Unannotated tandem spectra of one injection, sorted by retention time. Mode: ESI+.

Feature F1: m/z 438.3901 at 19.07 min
89.059	78
133.086	100
134.091	5
151.099	7
177.113	7
181.122	5
195.123	7
239.149	61
240.145	15
429.313	5

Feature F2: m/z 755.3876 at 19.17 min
83.049	100
181.120	13
247.134	22
313.277	22
337.275	15
395.181	16
409.201	16
491.243	84
492.245	26
755.387	11

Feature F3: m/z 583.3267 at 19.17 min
83.048	7
165.163	6
247.240	26
265.252	100
266.255	17
283.264	11
339.291	57
340.288	14
357.298	29
358.305	6

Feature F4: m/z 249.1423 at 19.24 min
81.070	5
83.049	100
84.052	5
93.068	4
95.012	44
109.065	5
119.084	4
121.102	4
147.080	13
151.075	29

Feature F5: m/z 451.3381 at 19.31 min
83.049	100
95.013	25
121.101	12
133.098	15
147.115	13
151.075	29
163.147	12
203.181	35
377.244	14
433.305	16

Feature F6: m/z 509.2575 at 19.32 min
83.049	36
89.058	6
133.087	4
151.076	17
153.091	100
154.097	11
211.128	3
243.104	8
339.287	14
448.533	3

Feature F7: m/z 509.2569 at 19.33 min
83.049	29
89.059	3
99.046	2
109.101	2
133.085	2
151.074	14
153.091	100
154.094	10
243.099	4
339.288	10

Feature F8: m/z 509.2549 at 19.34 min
83.049	35
133.088	3
151.075	18
152.077	3
153.091	100
154.096	12
184.078	3
243.106	5
339.293	7
391.195	3

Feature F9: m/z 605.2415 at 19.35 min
261.225	7
313.270	11
327.285	33
335.259	20
367.949	5
437.209	5
547.225	10
579.258	5
587.499	7
605.237	100

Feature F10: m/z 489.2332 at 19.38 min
83.049	39
151.075	100
151.175	4
152.078	12
201.070	4
202.170	5
203.170	4
239.102	7
341.256	5
487.354	4

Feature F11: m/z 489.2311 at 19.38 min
81.030	6
83.049	31
112.989	8
151.075	100
152.078	18
181.121	6
203.175	5
241.096	5
243.093	8
354.240	5

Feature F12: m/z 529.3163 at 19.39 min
83.051	39
95.085	11
151.075	23
161.060	12
167.071	8
181.121	9
193.085	100
194.088	8
209.083	9
259.200	11

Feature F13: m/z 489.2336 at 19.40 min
83.050	26
84.054	6
123.077	9
151.076	100
152.080	11
153.083	7
193.149	5
203.171	7
227.142	6
487.355	5

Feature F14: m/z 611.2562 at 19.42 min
83.049	40
151.077	18
325.175	19
337.274	16
386.136	17
569.237	100
570.241	35
592.339	15
609.263	94
609.626	15

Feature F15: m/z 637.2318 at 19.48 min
83.049	18
181.121	8
195.142	5
293.072	4
313.271	7
314.849	5
409.188	3
549.201	6
635.440	4
637.225	100

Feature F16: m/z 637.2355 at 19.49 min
83.049	10
165.080	3
181.118	5
184.074	7
381.211	4
549.197	4
550.218	5
619.219	4
635.345	4
637.227	100

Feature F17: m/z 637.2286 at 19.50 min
83.049	13
174.938	4
203.181	4
301.002	5
321.208	4
453.273	4
549.221	7
619.219	9
621.226	4
637.223	100

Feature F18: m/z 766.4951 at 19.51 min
83.049	14
181.122	100
181.223	2
182.125	16
247.131	3
249.155	2
336.249	2
387.262	2
449.308	2
766.498	2

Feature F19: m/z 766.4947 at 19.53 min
83.049	19
139.110	5
151.071	3
181.122	100
182.125	15
183.127	3
247.131	3
387.253	4
467.314	3
766.491	4

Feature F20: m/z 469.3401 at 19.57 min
83.049	100
84.054	6
135.116	10
151.073	15
165.091	8
181.122	15
189.163	6
201.162	8
203.179	7
353.247	18

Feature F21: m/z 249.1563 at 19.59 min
81.071	4
83.049	100
84.053	8
95.012	63
109.062	6
119.086	5
121.102	6
133.066	6
147.080	23
151.076	22

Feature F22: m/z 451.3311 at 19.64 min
83.049	100
147.117	6
151.075	7
161.102	5
165.090	4
181.122	13
201.162	10
203.182	7
295.205	5
353.244	10

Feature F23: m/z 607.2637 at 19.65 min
83.048	7
93.073	3
261.224	5
327.287	10
335.257	8
336.257	4
547.233	11
547.464	3
548.244	4
607.255	100

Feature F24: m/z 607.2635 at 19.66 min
83.048	8
261.223	5
262.219	2
327.286	10
328.301	3
335.259	5
336.263	3
547.228	7
548.237	4
607.255	100

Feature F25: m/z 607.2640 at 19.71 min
83.050	21
181.135	14
327.298	19
328.287	20
335.253	40
336.259	17
547.234	100
548.226	28
579.257	15
587.496	16

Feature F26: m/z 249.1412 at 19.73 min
81.032	4
81.068	5
83.049	100
84.052	6
95.013	52
109.065	5
129.070	4
133.069	5
147.080	16
151.076	22

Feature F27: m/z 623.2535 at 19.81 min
83.048	14
436.243	7
536.247	24
537.256	7
563.228	13
564.233	7
579.253	7
603.539	7
605.365	8
623.248	100

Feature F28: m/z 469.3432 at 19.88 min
83.049	100
84.053	7
109.099	8
151.076	6
163.076	14
181.123	11
189.165	10
203.180	7
353.248	25
354.246	8

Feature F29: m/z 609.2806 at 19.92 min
179.154	2
181.121	2
313.273	2
510.349	2
549.228	2
559.236	2
591.262	5
592.279	2
607.257	3
609.272	100

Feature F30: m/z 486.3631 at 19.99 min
83.049	49
84.051	11
151.076	16
189.163	23
203.179	8
335.236	21
353.245	100
354.251	25
433.311	22
434.316	10

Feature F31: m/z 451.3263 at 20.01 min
83.049	100
151.075	42
163.075	30
189.167	18
203.176	13
269.154	16
335.234	22
353.246	43
354.252	15
433.310	10

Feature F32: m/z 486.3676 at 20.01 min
83.049	85
141.091	12
151.076	19
189.166	15
243.138	13
335.236	20
353.246	100
354.256	28
433.317	19
451.315	13

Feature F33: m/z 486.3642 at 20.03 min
83.049	73
151.076	24
189.164	19
203.177	8
313.279	8
335.237	15
353.246	100
354.248	34
433.309	25
451.318	15

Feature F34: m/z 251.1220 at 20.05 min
83.049	100
84.053	8
95.012	59
96.014	7
105.069	5
109.063	6
121.027	6
121.101	5
147.080	14
151.075	31

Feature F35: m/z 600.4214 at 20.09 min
83.049	10
155.010	18
181.128	12
221.153	39
237.150	13
303.199	12
339.290	100
340.291	21
352.249	21
520.343	12

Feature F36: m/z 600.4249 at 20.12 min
83.049	18
155.008	12
167.107	12
221.155	22
233.154	13
303.198	13
339.288	100
340.294	22
352.237	27
520.353	13

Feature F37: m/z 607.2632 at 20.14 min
83.049	4
261.221	3
313.273	2
327.284	4
335.254	5
336.265	3
547.237	4
591.257	10
592.249	3
607.256	100

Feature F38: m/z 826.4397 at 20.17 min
83.049	93
181.122	17
183.067	26
235.129	17
245.108	11
247.134	100
248.140	17
264.136	10
265.150	14
281.139	34

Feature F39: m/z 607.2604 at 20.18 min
83.050	1
181.131	1
327.284	2
335.259	2
411.389	1
547.228	4
548.244	2
549.234	1
591.263	1
607.254	100

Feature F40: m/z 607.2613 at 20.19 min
83.049	1
261.219	1
327.285	1
335.256	1
337.265	1
547.233	4
548.242	3
549.238	1
591.258	2
607.254	100

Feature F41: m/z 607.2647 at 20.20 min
261.219	17
313.272	17
327.292	29
335.261	39
547.234	100
548.235	77
549.240	33
591.282	22

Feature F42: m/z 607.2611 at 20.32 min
83.047	1
327.291	1
335.258	1
547.231	2
548.244	1
607.254	100

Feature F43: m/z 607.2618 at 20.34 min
327.293	1
335.252	1
547.232	3
548.237	1
607.254	100

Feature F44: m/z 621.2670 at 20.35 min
83.049	4
186.165	4
245.202	4
263.131	3
265.072	3
313.272	3
506.774	3
538.260	3
598.774	3
621.265	100

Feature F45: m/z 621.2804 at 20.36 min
83.048	100
313.278	39
330.170	46
401.969	38
519.242	38
538.291	42
542.425	46
561.256	37
565.228	47
607.238	50

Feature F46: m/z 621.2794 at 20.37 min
83.051	100
163.116	54
181.120	45
325.208	41
404.220	51
425.282	46
521.357	51
532.386	44
561.257	65
586.120	69

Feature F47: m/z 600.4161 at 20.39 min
181.118	20
221.153	71
237.147	20
265.254	17
303.193	26
313.215	13
339.289	100
340.299	19
352.241	25
520.363	34

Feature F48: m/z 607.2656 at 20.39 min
547.228	100
548.243	46

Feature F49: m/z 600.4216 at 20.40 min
155.011	25
167.112	20
203.140	21
221.155	56
237.148	29
303.192	26
339.294	100
352.239	34
353.241	19
520.355	29

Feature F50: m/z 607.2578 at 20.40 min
83.050	1
335.256	1
547.231	2
548.228	1
607.254	100

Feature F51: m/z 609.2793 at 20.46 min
83.050	5
515.388	6
531.246	8
548.227	6
591.263	96
591.408	7
591.465	5
592.262	44
593.257	7
607.255	100

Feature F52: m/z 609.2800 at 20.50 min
531.236	13
549.245	6
559.232	5
591.260	100
592.264	39
593.259	7
607.254	15

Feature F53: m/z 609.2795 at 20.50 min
531.243	1
549.246	1
550.249	1
559.230	1
591.258	10
592.258	4
593.261	1
607.252	1
609.271	100

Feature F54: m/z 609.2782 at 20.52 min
531.237	1
549.242	1
559.232	1
591.258	10
592.263	4
593.266	1
607.251	1
609.270	100

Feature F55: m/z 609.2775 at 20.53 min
531.235	1
559.232	1
591.259	10
592.264	4
593.268	1
607.253	1
609.269	100

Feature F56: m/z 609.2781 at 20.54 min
531.237	1
559.235	1
591.258	11
592.261	5
593.265	1
607.254	1
609.269	100

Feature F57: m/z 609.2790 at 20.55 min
531.240	10
559.229	8
591.260	100
592.261	38
593.261	7

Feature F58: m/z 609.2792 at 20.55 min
531.237	9
559.231	8
591.259	100
592.260	38
593.261	7
607.257	5

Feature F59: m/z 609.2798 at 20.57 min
531.238	11
559.237	7
591.260	100
592.263	41
593.267	7

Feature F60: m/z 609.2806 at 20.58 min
531.239	10
559.235	7
591.261	100
592.264	39
593.268	6

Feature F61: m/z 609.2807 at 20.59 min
531.239	10
559.234	7
591.260	100
592.263	38
593.267	6

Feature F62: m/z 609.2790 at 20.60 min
531.239	1
559.232	1
591.259	11
592.262	5
593.267	1
609.270	100

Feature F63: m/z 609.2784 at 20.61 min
531.238	1
559.233	1
591.260	11
592.262	5
593.265	1
609.270	100

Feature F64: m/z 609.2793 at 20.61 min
531.238	1
559.234	1
591.260	11
592.263	4
593.265	1
609.271	100

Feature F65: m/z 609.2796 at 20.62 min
531.239	9
559.232	7
591.260	100
592.263	39
593.267	6

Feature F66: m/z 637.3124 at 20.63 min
83.050	10
184.078	7
249.135	5
391.293	6
393.090	8
524.872	6
525.180	7
581.244	76
582.242	21
637.304	100

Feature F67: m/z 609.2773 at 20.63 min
531.239	1
559.233	1
591.259	11
592.262	4
593.265	1
609.270	100

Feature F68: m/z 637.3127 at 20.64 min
83.049	13
181.121	5
216.893	5
393.078	6
525.166	12
539.654	6
581.242	66
581.426	6
582.241	22
637.308	100

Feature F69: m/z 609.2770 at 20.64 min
531.237	1
559.232	1
591.259	11
592.262	5
593.262	1
609.270	100

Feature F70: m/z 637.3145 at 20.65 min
85.059	6
181.118	5
268.260	5
337.124	5
467.420	5
525.179	10
581.241	100
582.241	29
583.246	9
635.278	5

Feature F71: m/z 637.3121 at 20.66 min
83.051	3
120.908	3
151.084	3
393.083	4
421.276	2
525.182	8
581.243	65
582.244	23
583.246	6
637.303	100

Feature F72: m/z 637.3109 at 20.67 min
83.050	4
204.225	2
393.081	3
525.181	6
526.179	2
581.241	75
581.391	4
581.593	2
582.241	19
637.305	100

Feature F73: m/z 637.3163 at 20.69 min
83.048	6
393.084	6
525.182	12
526.181	3
581.241	100
581.414	4
581.456	5
582.243	36
583.239	4
607.466	2

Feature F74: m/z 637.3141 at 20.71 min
83.048	3
393.082	4
525.175	10
526.181	2
581.242	100
581.640	2
582.243	29
582.380	2
582.734	3
583.243	5

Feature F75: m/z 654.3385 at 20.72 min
83.048	7
151.071	6
268.125	5
311.353	5
581.240	15
582.242	5
582.320	5
637.301	100
638.300	39
639.310	7

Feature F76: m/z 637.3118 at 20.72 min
83.049	2
393.081	2
525.171	7
526.167	2
581.241	65
581.486	2
581.552	2
582.247	20
583.250	5
637.303	100

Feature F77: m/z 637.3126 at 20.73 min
83.050	3
393.086	3
525.178	8
581.242	100
581.406	3
581.509	2
581.578	2
581.661	2
582.245	30
583.243	8

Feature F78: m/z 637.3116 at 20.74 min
337.023	1
393.087	3
525.176	8
526.181	1
581.243	69
581.723	1
581.768	1
582.247	21
583.243	4
637.304	100

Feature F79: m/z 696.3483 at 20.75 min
83.050	8
151.078	7
181.119	7
581.243	16
582.268	5
597.511	5
637.305	100
637.468	5
638.305	41
639.307	7

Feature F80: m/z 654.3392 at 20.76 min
83.052	3
151.077	3
581.239	19
582.240	4
637.304	100
637.512	3
637.754	2
638.308	49
638.475	2
639.302	6

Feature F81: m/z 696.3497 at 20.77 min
83.048	4
181.121	5
581.240	16
582.237	5
637.305	100
637.466	4
637.591	4
637.851	3
638.309	34
639.306	8

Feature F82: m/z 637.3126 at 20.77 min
393.091	2
525.179	5
526.182	1
581.242	68
581.422	2
581.494	1
582.245	20
582.403	1
583.248	4
637.304	100

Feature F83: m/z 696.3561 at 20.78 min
83.050	6
151.074	6
581.245	12
582.253	3
599.500	3
637.303	100
637.514	5
638.308	40
638.534	3
639.313	11

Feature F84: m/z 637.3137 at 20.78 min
337.027	1
393.083	3
525.178	6
526.177	2
581.243	71
581.478	1
581.544	1
582.245	21
583.250	3
637.304	100

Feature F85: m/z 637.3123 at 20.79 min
337.023	1
393.085	2
525.180	5
581.241	66
581.401	2
581.531	1
581.699	1
582.243	20
583.248	3
637.304	100

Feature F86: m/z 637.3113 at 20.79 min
83.050	1
337.021	2
393.085	3
525.178	6
526.180	2
581.242	65
581.663	1
582.245	19
583.246	3
637.304	100

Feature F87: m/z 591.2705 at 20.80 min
83.050	11
245.226	7
263.238	10
313.272	100
314.276	11
335.257	5
337.273	48
338.271	5
575.504	26
576.502	9

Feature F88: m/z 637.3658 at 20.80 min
83.048	2
393.083	5
525.175	8
526.186	2
581.241	100
581.444	2
581.512	2
582.246	34
582.383	1
583.253	6

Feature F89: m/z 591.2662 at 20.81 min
83.049	10
245.225	7
263.235	13
313.272	100
314.277	12
335.257	7
337.273	65
338.280	6
575.500	27
576.505	9

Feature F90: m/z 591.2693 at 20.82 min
83.048	10
83.083	7
123.118	6
239.231	6
263.236	13
313.273	100
314.283	15
337.274	85
338.283	10
575.498	39

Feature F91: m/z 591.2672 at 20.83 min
83.049	3
95.089	2
239.235	2
263.235	3
313.274	30
314.273	3
337.275	15
575.501	9
576.510	3
591.260	100

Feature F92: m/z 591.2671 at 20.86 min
83.050	1
239.240	1
261.222	1
263.236	2
313.274	17
314.275	1
337.272	11
575.502	6
576.500	2
591.258	100

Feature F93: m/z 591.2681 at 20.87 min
83.049	12
239.235	6
245.226	10
263.235	18
313.274	100
314.280	13
335.260	8
337.274	77
338.287	6
575.505	34

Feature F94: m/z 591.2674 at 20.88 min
83.049	2
245.229	1
263.242	1
313.272	15
314.278	1
337.272	11
338.280	1
575.501	5
576.502	2
591.261	100

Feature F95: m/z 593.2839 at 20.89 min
83.048	3
239.234	2
263.239	3
313.272	40
314.273	10
337.273	25
338.281	6
575.504	9
576.510	6
591.259	100

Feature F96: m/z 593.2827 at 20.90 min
263.236	1
313.274	6
314.274	1
337.273	5
338.275	1
533.248	1
575.506	2
576.501	1
591.259	18
593.275	100

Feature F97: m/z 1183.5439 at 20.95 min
591.259	100
591.620	3
591.724	3
592.260	48
592.789	2
593.274	83
593.443	2
593.554	2
594.281	22
595.291	3

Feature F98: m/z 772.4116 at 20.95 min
83.049	16
151.076	100
152.077	13
181.123	6
475.248	8
639.280	7
657.307	7
719.352	7
738.368	7
755.368	6

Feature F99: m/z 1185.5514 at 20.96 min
325.092	1
591.261	33
591.537	1
592.266	26
592.771	2
593.274	100
593.676	1
593.737	1
594.277	38
595.281	5

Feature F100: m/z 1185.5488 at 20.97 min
591.258	18
592.263	15
592.375	1
593.274	100
593.454	2
593.525	2
593.652	2
594.278	45
594.473	2
595.279	6

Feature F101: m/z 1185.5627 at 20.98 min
591.255	13
592.257	9
592.402	2
593.275	100
593.506	2
593.594	1
593.719	1
594.278	40
595.281	8

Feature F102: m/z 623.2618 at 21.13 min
201.100	34
465.259	31
535.225	87
563.219	32
583.433	36
591.223	47
591.332	38
593.254	100
607.240	49
608.266	33

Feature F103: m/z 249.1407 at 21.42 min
81.069	6
83.049	100
84.054	3
95.013	52
109.066	3
121.102	4
123.078	4
133.066	4
147.080	17
151.075	27

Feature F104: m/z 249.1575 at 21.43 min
81.034	4
81.070	4
83.049	100
84.053	5
95.013	54
109.065	5
121.099	4
133.064	3
147.079	13
151.077	24

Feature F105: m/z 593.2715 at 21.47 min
263.238	1
313.271	10
314.277	2
335.255	1
337.273	7
338.275	2
533.251	2
575.502	3
591.257	2
593.274	100

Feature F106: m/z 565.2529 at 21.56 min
83.050	52
109.101	64
119.088	100
135.118	58
175.150	74
209.134	55
265.258	54
492.215	56
537.249	66
538.250	83

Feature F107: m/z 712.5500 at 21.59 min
83.048	26
181.123	23
243.209	17
261.222	66
514.462	67
515.481	18
532.471	100
533.467	43
534.479	17
694.521	49

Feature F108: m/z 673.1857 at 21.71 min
83.047	17
89.057	6
117.087	5
124.083	6
133.083	6
201.077	9
434.777	8
661.617	5
671.186	37
673.179	100

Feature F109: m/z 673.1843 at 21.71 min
83.048	17
177.157	4
181.121	11
184.069	5
299.150	7
561.409	5
637.564	4
671.180	31
671.367	6
673.178	100

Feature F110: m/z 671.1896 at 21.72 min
83.052	19
89.059	6
117.091	7
161.131	6
249.193	6
448.364	5
459.287	5
561.450	5
669.446	5
671.185	100

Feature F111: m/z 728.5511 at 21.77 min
83.049	38
93.068	13
151.074	12
181.120	15
530.454	30
531.461	12
548.467	100
549.467	50
710.518	31
711.520	14

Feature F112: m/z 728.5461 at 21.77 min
83.048	26
167.143	8
276.229	10
530.455	21
531.451	8
548.464	100
549.472	36
550.465	10
710.514	23
711.524	11

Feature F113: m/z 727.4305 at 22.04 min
83.049	100
151.072	12
311.130	12
391.186	10
393.171	14
409.198	21
447.250	12
509.251	42
510.256	12
596.478	12

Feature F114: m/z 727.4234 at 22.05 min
83.049	100
151.076	9
311.129	8
393.171	10
409.197	17
447.255	11
491.241	13
509.251	36
510.258	16
596.462	8

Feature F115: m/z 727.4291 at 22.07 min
83.049	100
151.073	6
311.130	7
391.188	8
393.169	12
409.205	16
447.255	12
491.244	18
509.256	32
510.258	13

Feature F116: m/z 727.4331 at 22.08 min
83.049	100
151.077	9
311.126	8
409.204	17
411.174	8
447.258	11
491.235	14
492.242	10
509.256	27
510.262	10

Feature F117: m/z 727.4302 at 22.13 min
83.049	100
84.051	8
311.125	7
391.190	7
393.170	10
409.202	20
447.254	15
491.240	12
509.254	35
510.262	10

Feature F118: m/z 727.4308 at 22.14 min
83.049	100
84.052	8
311.128	7
365.207	7
393.170	10
409.203	21
447.255	14
491.246	14
509.252	38
510.258	10

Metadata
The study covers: Myoporeae, Eremophila, Bontia daphnoides, Myoporum
Acquired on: micrOTOF-Q II
Preparation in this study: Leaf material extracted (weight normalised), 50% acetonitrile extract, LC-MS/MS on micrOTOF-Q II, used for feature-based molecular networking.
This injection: material: leaf extract
Project: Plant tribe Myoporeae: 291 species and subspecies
